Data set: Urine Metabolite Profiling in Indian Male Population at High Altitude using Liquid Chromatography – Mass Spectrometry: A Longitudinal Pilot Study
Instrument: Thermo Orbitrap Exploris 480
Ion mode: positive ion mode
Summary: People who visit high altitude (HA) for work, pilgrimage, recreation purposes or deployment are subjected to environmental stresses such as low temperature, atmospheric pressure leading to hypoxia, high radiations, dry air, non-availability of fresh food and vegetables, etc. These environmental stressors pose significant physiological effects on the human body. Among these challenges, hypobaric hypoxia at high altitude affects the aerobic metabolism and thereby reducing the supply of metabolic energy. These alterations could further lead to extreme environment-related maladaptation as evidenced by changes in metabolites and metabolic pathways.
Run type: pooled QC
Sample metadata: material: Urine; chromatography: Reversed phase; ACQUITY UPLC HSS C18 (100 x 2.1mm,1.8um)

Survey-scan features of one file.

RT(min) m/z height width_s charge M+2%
5.85 396.187 7.8e6 5 1 -
5.85 235.169 7.2e6 5 - -
5.85 314.196 5.9e6 6 1 -
5.85 217.159 4.7e6 5 - -
5.85 314.142 4.4e6 6 1 -
5.85 334.132 3.5e6 7 - -
5.85 380.182 2.8e6 6 - -
5.87 306.064 6.7e6 5 - -
5.87 164.038 6.4e6 5 - -
5.87 262.111 4.9e6 5 - -
5.87 403.197 4.7e6 22 - -
5.87 194.081 4.6e6 5 - -
5.87 373.113 3.0e6 5 - -
5.87 263.131 2.9e6 4 - -
5.87 332.116 2.9e6 9 - -
5.87 146.060 2.9e6 6 - -
5.87 168.066 2.8e6 5 - -
5.87 310.165 2.8e6 5 - -
5.88 281.113 1.5e7 5 1 -
5.88 313.176 1.4e7 5 1 -
5.88 184.097 1.2e7 5 - -
5.88 109.065 7.2e6 5 - -
5.88 550.251 6.1e6 5 - -
5.88 320.153 5.3e6 6 - -
5.88 327.155 3.3e6 6 - -
5.88 244.118 2.8e6 8 - -
5.88 367.223 2.7e6 7 - -
5.88 479.223 2.6e6 4 - -
5.90 440.101 1.5e7 5 - -
5.90 390.140 1.2e7 8 - -
5.90 322.132 1.1e7 5 - -
5.90 436.218 5.7e6 5 - -
5.90 238.108 5.7e6 5 - -
5.90 354.191 5.6e6 4 - -
5.90 346.223 5.6e6 5 - -
5.90 269.138 5.0e6 8 - -
5.90 226.113 4.4e6 5 - -
5.90 304.176 3.9e6 7 - -
5.90 443.195 3.1e6 6 - -
5.90 301.128 3.1e6 7 - -
5.92 203.128 1.8e7 5 1 -
5.92 149.096 1.7e7 6 1 -
5.92 185.117 1.4e7 6 - -
5.92 207.102 1.1e7 5 - -
5.92 409.186 9.9e6 5 - -
5.92 462.234 9.2e6 5 1 -
5.92 165.091 7.2e6 10 - -
5.92 189.091 6.6e6 6 - -
5.92 430.226 5.9e6 5 - -
5.92 107.086 5.7e6 6 - -
5.92 161.096 4.9e6 9 - -
5.92 121.101 4.6e6 5 - -
5.92 448.236 3.9e6 5 - -
5.92 233.117 3.2e6 7 - -
5.92 232.154 2.9e6 5 - -
5.92 257.139 2.7e6 6 - -
5.92 306.137 2.6e6 5 - -
5.93 202.086 1.5e7 5 - -
5.93 227.128 9.1e6 9 1 -
5.93 232.118 6.8e6 6 - -
5.93 350.087 5.7e6 6 - -
5.93 323.124 5.4e6 5 1 -
5.93 306.191 4.9e6 5 - -
5.93 330.137 4.5e6 5 - -
5.93 248.092 4.5e6 5 - -
5.93 354.176 3.1e6 7 - -
5.93 148.060 3.0e6 4 - -
5.93 214.107 2.9e6 6 - -
5.93 356.207 2.7e6 5 - -
5.93 214.144 2.5e6 5 - -
5.95 490.286 1.7e7 4 1 -
5.95 428.210 1.0e7 5 - -
5.95 229.144 8.0e6 6 - -
5.95 616.225 7.5e6 5 1 -
5.95 247.154 6.9e6 6 - -
5.95 446.221 6.6e6 4 - -
5.95 210.076 5.6e6 6 - -
5.95 429.213 5.5e6 6 - -
5.95 155.070 4.1e6 5 - -
5.95 447.223 3.9e6 4 - -
5.95 288.084 3.1e6 4 - -
5.95 249.116 2.9e6 4 - -
5.95 123.080 2.6e6 8 - -
5.95 392.192 2.5e6 7 - -
5.97 374.200 2.3e7 5 1 8
5.97 235.169 1.5e7 5 1 -
5.97 172.097 1.1e7 5 - -
5.97 217.159 1.0e7 5 1 -
5.97 431.098 9.7e6 5 1 -
5.97 239.089 8.0e6 6 - -
5.97 261.116 7.8e6 4 - -
5.97 183.186 5.1e6 4 - -
5.97 217.107 5.0e6 6 - -
5.97 314.117 4.6e6 5 - -
5.97 236.092 4.2e6 13 - -
5.97 141.091 3.1e6 7 - -
5.97 292.122 2.9e6 4 - -
5.97 130.065 2.8e6 7 - -
5.97 404.192 2.8e6 6 - -
5.97 413.211 2.6e6 4 - -
5.98 265.111 1.4e7 8 1 -
5.98 344.207 1.0e7 6 1 -
5.98 247.100 5.4e6 5 - -
5.98 401.181 4.3e6 10 - -
5.98 182.129 2.9e6 8 - -
5.98 289.122 2.8e6 4 - -
5.98 234.134 2.6e6 5 - -
5.98 277.165 2.5e6 4 - -
5.98 153.091 2.4e6 15 - -
6.00 431.221 1.7e7 5 1 -
6.00 431.192 1.2e7 5 1 -
6.00 338.087 8.1e6 5 - -
6.00 251.103 7.8e6 5 - -
6.00 355.114 7.4e6 5 - -
6.00 315.192 6.2e6 5 - -
6.00 155.107 5.9e6 7 - -
6.00 118.065 5.9e6 6 - -
6.00 418.171 5.2e6 6 - -
6.00 279.134 4.9e6 6 - -
6.00 388.143 4.3e6 5 - -
6.00 390.158 4.2e6 6 - -
6.00 160.076 3.2e6 9 - -
6.00 180.102 3.2e6 7 - -
6.00 144.044 2.9e6 5 - -
6.01 201.112 1.6e7 7 1 -
6.01 388.179 1.2e7 5 - -
6.01 394.171 1.1e7 6 1 -
6.01 314.196 6.4e6 17 - -
6.01 204.069 6.2e6 5 - -
6.01 208.097 5.8e6 6 - -
6.01 360.069 4.6e6 5 - -
6.01 304.212 4.5e6 6 - -
6.01 429.176 3.9e6 19 - -
6.01 223.094 3.8e6 6 - -
6.01 422.239 3.2e6 7 - -
6.01 448.182 3.1e6 6 - -
6.01 334.168 2.6e6 5 - -
6.03 520.239 1.8e7 5 1 -
6.03 503.213 1.3e7 4 1 -
6.03 186.113 1.3e7 5 - -
6.03 300.090 1.1e7 6 - -
6.03 504.265 8.1e6 5 - -
6.03 327.180 7.3e6 4 - -
6.03 574.159 6.3e6 5 - -
6.03 489.234 4.8e6 5 - -
6.03 147.044 3.6e6 6 - -
6.03 432.150 3.5e6 10 - -
6.03 746.286 3.3e6 4 - -
6.03 256.118 3.2e6 9 - -
6.03 291.159 2.8e6 4 - -
6.05 254.102 9.7e6 6 1 -
6.05 478.229 5.9e6 9 1 -
6.05 196.060 5.4e6 5 - -
6.05 278.102 4.5e6 5 - -
6.05 279.170 4.4e6 5 - -
6.05 107.049 4.2e6 5 - -
6.05 308.186 4.0e6 4 - -
6.05 292.158 2.9e6 4 - -
6.05 159.102 2.8e6 11 - -
6.05 161.060 2.7e6 5 - -
6.05 121.028 2.5e6 5 - -
6.06 329.171 2.1e7 5 1 5
6.06 352.160 9.7e6 8 1 -
6.06 339.191 3.9e6 4 - -
6.06 393.239 3.3e6 6 - -
6.08 216.159 1.5e7 5 - -
6.08 380.182 1.3e7 6 1 -
6.08 390.140 1.3e7 11 1 -
6.08 264.160 8.3e6 5 - -
6.08 302.196 7.6e6 8 - -
6.08 297.090 5.8e6 5 - -
6.08 461.108 5.5e6 4 - -
6.08 394.125 3.6e6 5 - -
6.08 434.275 3.0e6 3 - -
6.08 187.097 2.6e6 6 - -
6.09 280.166 2.0e7 5 1 -
6.09 380.156 1.5e7 5 1 -
6.09 197.081 8.4e6 8 1 -
6.09 147.080 6.8e6 6 - -
6.09 179.070 5.9e6 10 - -
6.09 231.123 5.8e6 4 - -
6.09 222.113 5.5e6 5 - -
6.09 157.122 4.9e6 6 - -
6.09 336.157 4.5e6 5 - -
6.09 270.170 4.5e6 5 - -
6.09 393.141 4.3e6 5 - -
6.09 239.092 4.1e6 5 - -
6.09 368.153 3.9e6 5 - -
6.09 373.149 3.9e6 6 - -
6.09 351.165 3.8e6 5 - -
6.09 277.111 3.6e6 9 - -
6.09 169.086 3.4e6 10 - -
6.09 213.112 2.8e6 10 - -
6.09 139.112 2.6e6 7 - -
6.09 392.265 2.5e6 5 - -
6.11 350.087 8.6e6 5 - -
6.11 277.118 6.0e6 4 - -
6.11 221.081 5.2e6 5 - -
6.11 507.237 4.4e6 4 1 -
6.11 193.086 4.2e6 6 - -
